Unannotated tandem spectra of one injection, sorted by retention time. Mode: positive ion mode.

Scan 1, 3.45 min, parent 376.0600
strong (>30%): 315.0522 165.0729 162.0507 154.0060 120.0421
medium (5-30%): 317.0255 316.0552 301.0230 258.0282 218.0149 216.0181 204.9223 202.1027 190.0488 180.0600 156.0048 154.9983 146.0592 143.0988 142.0886 123.0368 92.0573

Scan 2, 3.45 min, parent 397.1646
strong (>30%): 351.1674 190.0843 144.0789
medium (5-30%): 358.1477 353.1517 296.1222 264.0767 251.1650 235.1161 198.9882 191.0869 176.0682 164.0692 144.1101 132.0744 131.0713 130.0696 123.0258 119.0645 118.0651 105.0312 73.0000

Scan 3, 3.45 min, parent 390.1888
strong (>30%): 352.8413 318.1219 317.1140 304.1011 303.0948 286.1886 284.1786 216.8321 215.1122 210.9609 202.1027 200.9189 190.8687 179.1424 176.0919 171.1120 162.0650 158.9307 154.0976 145.0506 143.0916 101.0212

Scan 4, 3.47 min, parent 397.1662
strong (>30%): 351.1679 190.0847 164.0654 162.0878 118.0645
medium (5-30%): 353.1595 352.1698 334.1664 327.3719 317.2065 285.1830 269.1435 239.0630 191.0889 166.9743 160.1073 146.0978 131.0887 131.0749 119.0646 117.0607 91.0531

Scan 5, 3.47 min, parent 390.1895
strong (>30%): 372.2050 366.8676 354.1626 352.0494 329.3737 328.2115 324.2038 317.1228 316.1298 314.1053 306.1767 305.0980 304.1002 303.0933 277.1367 232.0616 202.1101 199.1119 174.0747 126.0578 123.1152 105.0619

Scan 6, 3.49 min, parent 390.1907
strong (>30%): 372.2052 342.2664 334.1403 317.1106 306.1037 305.1011 304.0935 303.0969 282.8752 275.1093 246.1280 238.1346 238.0179 221.1414 216.0652 176.8960 149.0246 119.8892 116.9070 102.0863 90.0023 54.9519

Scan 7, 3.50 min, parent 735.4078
strong (>30%): 368.2170 312.1561 294.1440
medium (5-30%): 369.2188 295.1485

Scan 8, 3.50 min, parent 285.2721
strong (>30%): 240.1740 202.1086 199.1344 188.0826 185.1169 184.1021 183.1019 171.1044 162.0753 152.9633 145.0508 117.9531 104.8866 82.9155
medium (5-30%): 270.1535 235.9222 226.9148 215.0658 210.1265 150.8976

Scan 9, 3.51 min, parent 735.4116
strong (>30%): 368.2170 312.1563 295.1433 294.1450 249.0819
medium (5-30%): 563.1520 443.9787 425.7997 401.0272 369.2617 369.2215 369.0208 361.6783 352.1987 350.1980 336.9773 323.0538 314.1581 292.9728 241.0612 206.0836 188.1207

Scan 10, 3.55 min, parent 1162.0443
strong (>30%): 241.0683 239.0890 181.0469
medium (5-30%): 1021.7147 945.0272 943.9452 896.3420 857.2986 820.2586 819.7057 809.8486 724.0480 707.4028 567.3065 565.8141 309.1614 242.0695 241.1029 239.9993 134.9996 130.1372 94.0267

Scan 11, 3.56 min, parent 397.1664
strong (>30%): 351.1675 190.0853 144.0795 118.0647
medium (5-30%): 352.1719 334.1952 191.0877 172.1103 172.0700 171.8026 164.0687 163.0958 162.0877 146.0963 145.0837 132.0808 131.0730 130.0657 119.0692 117.0693 117.0530 91.0523

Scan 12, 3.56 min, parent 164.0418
strong (>30%): 147.0446 133.0387 118.0657 118.0509 117.0454 105.0475 102.9548 91.0400
medium (5-30%): 139.9849 135.0995 124.0988 107.0892 107.0707 106.0692 105.0659

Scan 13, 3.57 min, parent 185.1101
strong (>30%): 175.0765 174.9659 164.9102 163.9531 138.9624 113.9687 99.9895 98.9830 81.0305

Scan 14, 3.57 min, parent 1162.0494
strong (>30%): 241.0671
medium (5-30%): 1154.1753 1151.6410 938.6132 932.2336 919.4007 832.8590 800.7100 774.9398 699.7529 611.1193 602.1580 599.0070 557.7661 402.1758 267.9658 240.0918 232.7805 219.0889 214.0043 181.0475 107.9664

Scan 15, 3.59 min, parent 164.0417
strong (>30%): 147.0389 145.0459 133.0387 117.0442
medium (5-30%): 134.0420 118.0527 114.9482 107.0728 106.0630 105.1292 105.1149 105.0700 105.0402 95.0292 91.0438 90.9451 90.0344 77.9904

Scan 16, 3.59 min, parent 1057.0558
strong (>30%): 1009.1509 1005.3165 949.5361 946.9802 945.0286 943.9795 852.6490 831.5159 830.0358 752.7336 734.7670 681.7482 675.0141 656.8833 572.6002 565.1235 404.2102 397.0275 136.0961 136.0749
medium (5-30%): 894.6748 694.8339

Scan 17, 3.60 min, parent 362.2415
strong (>30%): 343.0093 342.0273 311.0683 274.0340 273.0432 272.9807 272.0327 270.0436 264.0736 244.0383 241.1633 237.0637 235.0576 216.0329 186.9541 180.0601 170.9923 121.1039 119.0383 117.1072 112.0896 95.0855

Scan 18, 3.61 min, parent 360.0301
strong (>30%): 274.0309 272.0295 271.0249 270.0436 248.9995 246.0341 244.0307 237.0637 236.0820 236.0565 217.9503 216.0229 188.9132 185.0674 180.0494 179.0652 171.0470 166.0445 153.0001 145.0533 142.0064 138.0512

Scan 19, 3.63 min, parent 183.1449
strong (>30%): 98.9837
medium (5-30%): 175.9837 161.9028 148.9697 127.9711 116.9736 116.0519 113.0589 112.9574 101.9535

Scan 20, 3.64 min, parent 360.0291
strong (>30%): 274.0298 272.0363 271.0258 244.0324 236.0601 208.0589 146.0248 119.0367
medium (5-30%): 343.0343 273.0254 243.0523 237.0683 232.0462 223.2001 182.0687 164.0601 152.0562 144.0193 142.0063 123.1141 115.0015 90.0381

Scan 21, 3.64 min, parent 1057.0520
strong (>30%): 944.0737 944.0124 943.9769 713.8441
medium (5-30%): 962.0208 943.8793 834.2670 815.4091 798.4418 797.9639 789.0101 787.9594 725.3929 658.9097 636.7971 559.1960 448.7725 437.8808 217.0813 154.0828 137.0800 107.9664

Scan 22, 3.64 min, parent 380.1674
strong (>30%): 194.1051 167.0796 165.0707 123.0237 95.0311
medium (5-30%): 360.1317 334.1443 297.0065 267.0315 228.1171 223.8994 202.1084 187.0874 177.0970 166.0779 125.0341 124.0235 114.1004 110.9797 107.9664 95.9433 46.0547

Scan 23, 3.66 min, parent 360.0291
strong (>30%): 274.0318 272.0363 271.0479 271.0229 270.0376 245.1421 245.0393 244.1614 244.0329 237.0639 236.0800 235.0515 195.1714 181.0497 152.9967 146.0233 145.0441 143.9996 142.0033 120.0374 119.0366 46.9124

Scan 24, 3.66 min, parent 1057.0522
strong (>30%): 943.9966
medium (5-30%): 1012.5554 976.6393 946.0127 944.9992 918.3754 891.6649 870.3735 864.4587 843.5660 770.8565 726.7877 724.6376 722.0467 665.1373 563.8514 457.9008 287.0379 260.1649 249.1535 139.0399 136.0729

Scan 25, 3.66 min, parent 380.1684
strong (>30%): 194.1011 165.0715 123.0233
medium (5-30%): 364.1733 363.1651 304.8685 259.0584 258.9303 229.1327 209.0890 190.1216 187.8478 183.1473 168.8518 167.0617 166.0741 152.1004 143.0369 131.0858 95.0370 89.0400 87.8775

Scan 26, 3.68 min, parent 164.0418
strong (>30%): 147.0404 118.0521 117.0443
medium (5-30%): 148.0582 145.0531 135.0509 134.8775 134.0420 133.0391 128.9141 128.0275 122.0322 117.9811 114.0665 105.0435 105.0292 91.0411 90.0336 89.0400 88.9705 79.0752 69.9444

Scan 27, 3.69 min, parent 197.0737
strong (>30%): 178.9108 174.9696 156.9646 153.9248 149.9723 140.9427 138.9625 121.0623 116.9974
medium (5-30%): 141.1153 106.9945

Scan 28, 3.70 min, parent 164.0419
strong (>30%): 147.0426 133.0395 119.0617 118.0510 117.0456 91.0431 90.0355
medium (5-30%): 148.0504 145.0459 135.1163 117.1179 106.0659 106.0434 105.0539 92.0379 85.9384 71.9089
weak (<5%): 118.0957 80.0997

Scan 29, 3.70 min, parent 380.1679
strong (>30%): 165.0698 123.0242
medium (5-30%): 194.0976 188.0833 166.0770 165.0430 124.0308 74.0342 70.8813
weak (<5%): 377.1555 252.0933 233.0084 194.0524 187.0885 167.1491 167.0729 146.9433 130.9924 120.0741 109.9610 99.0246 81.9360

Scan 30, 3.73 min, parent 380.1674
strong (>30%): 165.0711 123.0246
medium (5-30%): 194.0974 167.0771 166.0745 124.0275
weak (<5%): 202.1082 187.0862

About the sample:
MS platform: maXis
Sample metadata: extract: methanol; dose: 10 µM; run type: standard
Dataset: NIH Pharmacologically Active Library
